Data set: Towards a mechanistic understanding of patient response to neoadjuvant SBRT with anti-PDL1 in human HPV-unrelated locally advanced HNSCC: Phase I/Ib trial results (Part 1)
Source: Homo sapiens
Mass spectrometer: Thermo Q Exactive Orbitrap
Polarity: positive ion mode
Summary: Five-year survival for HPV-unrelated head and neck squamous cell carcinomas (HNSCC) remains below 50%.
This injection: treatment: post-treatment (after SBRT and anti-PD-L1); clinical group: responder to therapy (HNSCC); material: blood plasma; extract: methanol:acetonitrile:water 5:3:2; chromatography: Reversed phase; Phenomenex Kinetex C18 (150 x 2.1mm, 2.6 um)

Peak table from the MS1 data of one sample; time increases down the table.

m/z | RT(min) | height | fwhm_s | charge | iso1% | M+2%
153.077 | 2.47 | 3.0e4 | 8 | - | - | -
465.128 | 2.47 | 1.3e4 | 27 | - | - | -
118.065 | 2.47 | 1.1e4 | 2 | - | - | -
122.061 | 2.47 | 9.4e3 | 6 | - | - | -
110.035 | 2.47 | 9.3e3 | 16 | - | - | -
132.987 | 2.47 | 9.1e3 | 5 | - | - | -
137.065 | 2.47 | 9.0e3 | 3 | - | - | -
161.078 | 2.47 | 8.0e3 | 5 | - | - | -
203.093 | 2.47 | 7.6e3 | 3 | - | - | -
794.564 | 2.48 | 1.1e4 | 5 | - | - | -
168.113 | 2.48 | 9.5e3 | 3 | - | - | -
206.058 | 2.48 | 8.5e3 | 5 | - | - | -
108.081 | 2.49 | 1.6e4 | 3 | - | - | -
77.043 | 2.49 | 4.7e4 | 5 | - | - | -
139.158 | 2.49 | 1.2e4 | 3 | - | - | -
141.015 | 2.49 | 1.2e4 | 3 | - | - | -
87.045 | 2.49 | 1.0e4 | 7 | - | - | -
126.030 | 2.49 | 1.0e4 | 11 | - | - | -
105.045 | 2.50 | 1.3e4 | 10 | - | - | -
111.056 | 2.51 | 1.3e5 | 20 | - | - | -
610.183 | 2.51 | 1.5e4 | 21 | - | - | -
81.018 | 2.51 | 1.4e4 | 20 | - | - | -
145.097 | 2.51 | 1.3e4 | 18 | - | - | -
89.035 | 2.51 | 1.3e4 | 3 | - | - | -
86.072 | 2.51 | 1.2e4 | 6 | - | - | -
114.043 | 2.51 | 1.1e4 | 11 | - | - | -
99.045 | 2.51 | 1.1e4 | 13 | - | - | -
85.053 | 2.51 | 1.1e4 | 5 | - | - | -
156.041 | 2.51 | 9.6e3 | 7 | - | - | -
86.037 | 2.51 | 9.0e3 | 5 | - | - | -
182.081 | 2.51 | 8.4e3 | 8 | - | - | -
101.037 | 2.51 | 8.4e3 | 5 | - | - | -
178.097 | 2.52 | 1.0e4 | 6 | - | - | -
227.104 | 2.52 | 9.5e3 | 5 | - | - | -
132.066 | 2.52 | 1.2e4 | 21 | - | - | -
103.087 | 2.52 | 9.7e3 | 3 | - | - | -
158.056 | 2.52 | 9.7e3 | 15 | - | - | -
69.071 | 2.52 | 9.6e3 | 4 | - | - | -
155.107 | 2.52 | 7.7e3 | 3 | - | - | -
143.045 | 2.52 | 7.7e3 | 3 | - | - | -
82.638 | 2.53 | 2.6e4 | 9 | - | - | -
83.487 | 2.53 | 2.0e4 | 11 | - | - | -
196.119 | 2.53 | 1.1e4 | 18 | - | - | -
73.077 | 2.53 | 1.0e4 | 24 | - | - | -
194.140 | 2.53 | 1.0e4 | 5 | - | - | -
140.127 | 2.53 | 8.6e3 | 11 | - | - | -
114.079 | 2.53 | 8.5e3 | 12 | - | - | -
134.071 | 2.53 | 7.0e4 | 16 | - | - | -
654.331 | 2.53 | 5.0e4 | 2 | - | - | -
228.232 | 2.53 | 1.1e4 | 14 | - | - | -
169.108 | 2.53 | 1.1e4 | 18 | - | - | -
216.088 | 2.53 | 1.0e4 | 3 | - | - | -
133.076 | 2.53 | 9.5e3 | 6 | - | - | -
637.305 | 2.54 | 3.4e4 | 2 | - | - | -
279.232 | 2.54 | 2.0e4 | 2 | - | - | -
682.362 | 2.54 | 1.8e4 | 3 | - | - | -
840.524 | 2.54 | 1.6e4 | 6 | - | - | -
344.298 | 2.54 | 1.4e4 | 4 | - | - | -
356.070 | 2.54 | 1.2e4 | 22 | - | - | -
702.562 | 2.54 | 9.2e3 | 6 | - | - | -
130.098 | 2.54 | 9.1e3 | 14 | - | - | -
158.964 | 2.54 | 8.7e3 | 3 | - | - | -
241.074 | 2.55 | 1.1e4 | 13 | - | - | -
154.093 | 2.55 | 6.3e3 | 4 | - | - | -
240.232 | 2.55 | 1.6e4 | 11 | - | - | -
343.295 | 2.56 | 5.1e4 | 10 | - | - | -
796.074 | 2.56 | 1.0e4 | 4 | - | - | -
103.087 | 2.56 | 8.5e3 | 2 | - | - | -
104.107 | 2.57 | 3.6e5 | 1 | - | - | -
146.117 | 2.57 | 3.1e4 | 3 | - | - | -
428.373 | 2.57 | 3.1e4 | 4 | - | - | -
108.081 | 2.57 | 1.9e4 | 6 | - | - | -
122.925 | 2.57 | 1.6e4 | 3 | - | - | -
228.196 | 2.57 | 1.4e4 | 5 | - | - | -
312.326 | 2.58 | 1.7e4 | 5 | - | - | -
795.571 | 2.58 | 1.0e4 | 3 | - | - | -
360.323 | 2.59 | 3.3e4 | 2 | - | - | -
85.068 | 2.59 | 2.6e4 | 5 | - | - | -
145.097 | 2.59 | 1.3e4 | 17 | - | - | -
158.056 | 2.59 | 1.2e4 | 8 | - | - | -
391.284 | 2.59 | 1.2e4 | 10 | - | - | -
86.072 | 2.59 | 1.1e4 | 4 | - | - | -
524.371 | 2.59 | 1.1e4 | 6 | - | - | -
196.091 | 2.59 | 1.1e4 | 12 | - | - | -
151.070 | 2.59 | 1.0e4 | 2 | - | - | -
184.957 | 2.59 | 1.0e4 | 29 | - | - | -
282.279 | 2.59 | 8.9e3 | 5 | - | - | -
200.201 | 2.59 | 8.5e3 | 4 | - | - | -
429.089 | 2.59 | 7.9e3 | 5 | - | - | -
675.675 | 2.59 | 2.5e5 | 3 | 1 | 53 | 12
321.315 | 2.59 | 3.3e4 | 4 | - | - | -
83.040 | 2.59 | 2.7e4 | 5 | - | - | -
151.087 | 2.59 | 1.3e4 | 7 | - | - | -
161.078 | 2.59 | 1.2e4 | 9 | - | - | -
121.975 | 2.59 | 1.2e4 | 20 | - | - | -
269.107 | 2.59 | 1.2e4 | 11 | - | - | -
154.134 | 2.59 | 9.8e3 | 6 | - | - | -
178.081 | 2.59 | 9.0e3 | 4 | - | - | -
104.107 | 2.60 | 3.0e5 | 2 | - | - | -
264.090 | 2.60 | 2.2e4 | 3 | - | - | -
